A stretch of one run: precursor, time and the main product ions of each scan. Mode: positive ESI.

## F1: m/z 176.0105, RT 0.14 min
strong (>30%): 97.008 106.992 116.977 125.002
medium (5-30%): 72.987 78.997 130.008 143.014 148.018 152.997
weak (<5%): 55.935 88.982 97.969 108.958 117.935 123.014 125.961 128.949 131.974 146.031 146.960 176.013

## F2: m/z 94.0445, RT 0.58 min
strong (>30%): 71.029 80.035
medium (5-30%): 58.998 62.024 72.028 77.008 81.033 82.014 89.040
weak (<5%): 60.022 69.027 83.038

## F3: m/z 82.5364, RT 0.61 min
strong (>30%): 80.035
medium (5-30%): 58.998 71.029 77.009 78.032 81.033
weak (<5%): 72.030

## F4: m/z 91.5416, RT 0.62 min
strong (>30%): 71.029 80.035
medium (5-30%): 58.998 89.040
weak (<5%): 69.027

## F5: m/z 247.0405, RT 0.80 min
strong (>30%): 205.068 247.042
medium (5-30%): 144.998 197.991 199.987 229.033
weak (<5%): 62.982 80.949 84.959 87.044 101.024 118.035 119.035 126.987 129.017 137.030 138.993 146.028 147.016 148.987 161.973 164.919 175.022 177.026 179.980 181.978 191.032 208.956

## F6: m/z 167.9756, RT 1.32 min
strong (>30%): 149.023
medium (5-30%): 116.966 120.080 121.029 139.982 144.961 146.031 150.027
weak (<5%): 65.039 80.946 93.033 98.956 110.009 118.035 122.031 123.014 128.020 130.982 134.977 146.961 154.970

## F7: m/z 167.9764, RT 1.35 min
strong (>30%): 149.023
medium (5-30%): 80.945 116.966 121.029 139.982 144.961 146.030 150.027
weak (<5%): 65.039 93.033 98.955 110.008 118.034 120.081 123.014 128.950 134.977

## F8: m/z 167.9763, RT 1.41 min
strong (>30%): 149.023
medium (5-30%): 80.945 116.966 121.029 139.982 144.962 150.027
weak (<5%): 65.038 98.956 110.008 128.019 128.950 130.982 134.977 146.030 146.962 154.970 167.978

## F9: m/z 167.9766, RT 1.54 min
strong (>30%): 149.024
medium (5-30%): 80.945 116.967 121.029 139.982 144.962 150.027
weak (<5%): 65.039 98.956 110.009 118.034 126.951 128.020 134.978 146.030 154.970 167.977

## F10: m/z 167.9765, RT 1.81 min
strong (>30%): 149.023
medium (5-30%): 80.945 98.956 116.966 121.029 134.977 139.982 144.961 146.030 150.026
weak (<5%): 65.039 93.034 110.008 114.972 118.035 126.962 128.019 130.983 142.967 146.962 154.969 167.978

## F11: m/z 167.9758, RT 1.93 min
strong (>30%): 149.024
medium (5-30%): 80.945 98.956 116.967 121.029 139.982 144.962 150.027
weak (<5%): 65.038 93.034 110.009 114.972 126.950 128.019 130.983 134.977 146.031 154.969

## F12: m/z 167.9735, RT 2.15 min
strong (>30%): 149.023
medium (5-30%): 80.945 98.956 116.966 121.028 139.982 144.961 146.029 150.027
weak (<5%): 65.038 84.960 110.009 114.972 117.967 122.020 126.950 130.982 134.977 146.960 154.969

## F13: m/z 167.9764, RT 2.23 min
strong (>30%): 116.966 149.023
medium (5-30%): 80.945 98.956 121.028 139.982 144.961 146.030 150.027
weak (<5%): 65.038 84.961 110.009 114.971 115.970 118.035 122.032 126.950 128.951 130.982 131.953 134.976 146.961 154.969 167.977

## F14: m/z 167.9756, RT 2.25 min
strong (>30%): 149.023
medium (5-30%): 80.945 98.956 116.966 121.029 139.982 144.961 146.030 150.027 154.970
weak (<5%): 65.038 84.960 110.009 114.972 123.014 126.951 134.976 138.988 146.961 167.978

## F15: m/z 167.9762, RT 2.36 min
strong (>30%): 116.966 149.023
medium (5-30%): 80.945 98.956 121.029 134.977 139.982 144.961 150.026
weak (<5%): 65.038 93.034 115.970 118.035 122.020 123.014 126.951 128.950 130.982 131.953 136.946 146.030 154.969 167.978

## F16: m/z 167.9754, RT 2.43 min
strong (>30%): 116.966 149.023
medium (5-30%): 80.945 98.956 121.028 134.976 139.982 144.961 150.027 154.969 167.976
weak (<5%): 65.039 84.960 90.903 93.034 108.940 114.971 115.970 117.965 122.019 126.951 128.020 128.949 130.982 131.953 138.988 146.960

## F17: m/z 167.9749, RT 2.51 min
strong (>30%): 116.967 149.023
medium (5-30%): 80.945 98.956 114.971 121.028 134.977 139.982 144.961 150.027 154.969 167.977
weak (<5%): 65.039 79.949 93.034 108.939 117.966 122.019 126.951 128.019 128.951 130.982 131.953 146.030

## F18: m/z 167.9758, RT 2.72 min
strong (>30%): 116.966 149.023
medium (5-30%): 80.945 98.955 121.028 126.951 134.977 139.982 144.961 146.030 150.027 154.969 167.977
weak (<5%): 65.039 82.942 93.033 97.008 108.940 110.009 114.971 117.966 118.963 123.014 128.019 128.951 130.983 136.947 146.960

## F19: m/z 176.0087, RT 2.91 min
strong (>30%): 97.008 106.992 116.976 125.002
medium (5-30%): 78.997 143.013 148.018 152.998
weak (<5%): 88.982 110.008 120.023 123.015 130.008 134.986 146.029 146.961

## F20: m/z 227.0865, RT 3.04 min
strong (>30%): 128.951 145.930 146.962 163.940 181.951 184.969
medium (5-30%): 55.935 90.947 97.968 105.935 108.958 117.935 118.942 123.945 125.960 126.968 130.982 135.945 136.952 139.982 141.958 153.956 159.970 174.986 177.980 179.956 186.966 202.980

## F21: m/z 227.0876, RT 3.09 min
strong (>30%): 146.961 163.940 181.951 184.969
medium (5-30%): 55.935 100.932 105.935 108.959 117.935 118.943 123.945 125.961 126.969 128.951 131.974 135.945 136.953 141.957 145.930 153.956 156.974 158.977 159.969 166.959 174.986 177.980 202.979 204.969

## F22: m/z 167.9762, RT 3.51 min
strong (>30%): 80.945 116.967 139.982 144.961 149.023
medium (5-30%): 98.956 108.940 114.971 117.966 121.029 121.972 126.951 134.976 136.946 145.961 146.030 146.962 150.027 154.969 167.977
weak (<5%): 84.959 110.009 118.963 128.020 130.983 131.954 132.003 138.988

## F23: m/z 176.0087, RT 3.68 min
strong (>30%): 97.008 106.992 116.976 125.002
medium (5-30%): 78.997 130.007 143.013 148.018 152.997
weak (<5%): 55.935 88.981 97.970 110.008 120.024 126.968 128.019 134.987 146.030 146.961 158.003

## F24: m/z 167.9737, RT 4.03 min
strong (>30%): 116.966 149.023
medium (5-30%): 80.945 98.955 121.028 126.950 130.981 134.976 139.982 144.961 146.029 150.027 154.968 167.977
weak (<5%): 65.039 93.033 108.939 110.008 117.966 118.964 122.032 123.014 127.123 128.019 131.953 136.947 143.965 146.960

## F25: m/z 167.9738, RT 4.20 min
strong (>30%): 116.966 149.023
medium (5-30%): 80.945 98.956 121.028 134.977 139.982 144.961 150.027 154.969 167.977
weak (<5%): 93.033 114.971 121.970 126.951 127.123 128.021 128.952 130.982 131.953 132.962 136.946 146.029 146.962

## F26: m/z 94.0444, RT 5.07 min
strong (>30%): 53.039 77.038
medium (5-30%): 67.058

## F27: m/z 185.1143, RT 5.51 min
strong (>30%): 130.010 139.015 149.023
medium (5-30%): 84.959 97.968 102.994 107.008 111.999 116.012 121.005 126.969 130.982 131.981 132.978 167.034
weak (<5%): 56.965 90.949 93.989 98.956 125.986 140.018 141.978 142.973 147.965 151.025 154.963 159.976 162.008

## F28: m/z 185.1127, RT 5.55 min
strong (>30%): 139.015 149.023
medium (5-30%): 84.959 102.994 111.999 116.012 121.005 130.011 130.982 131.978 132.978 151.026 167.035
weak (<5%): 55.019 88.997 90.949 93.988 97.968 107.006 108.958 117.967 126.970 137.998 142.019 148.977 159.976 160.973 162.007

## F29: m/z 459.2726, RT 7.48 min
strong (>30%): 121.013 137.008 171.014 299.149
medium (5-30%): 91.054 153.003 155.019 157.061 222.064 241.002 263.128 279.122 281.139 297.133 315.143 459.275
weak (<5%): 139.024 189.024 203.123 204.981 210.997 213.059 222.990 259.012 264.129 282.141 441.263 457.275

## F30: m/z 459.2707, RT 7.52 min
strong (>30%): 121.013 137.008 171.013 299.149
medium (5-30%): 91.054 153.003 155.018 210.998 222.063 263.127 281.138 297.134 315.144 459.273
weak (<5%): 139.023 154.004 157.061 189.024 203.124 213.059 222.991 241.003 259.012 264.130 265.128 279.123 441.264 457.277

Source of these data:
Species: Taonia atomaria
Acquired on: LCMS-qTOF
Preparation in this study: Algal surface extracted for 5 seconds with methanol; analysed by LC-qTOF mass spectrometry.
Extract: methanol, 5 s surface rinse
Material: algal surface extract
Dataset: Taonia atomaria COHESION project surface extract
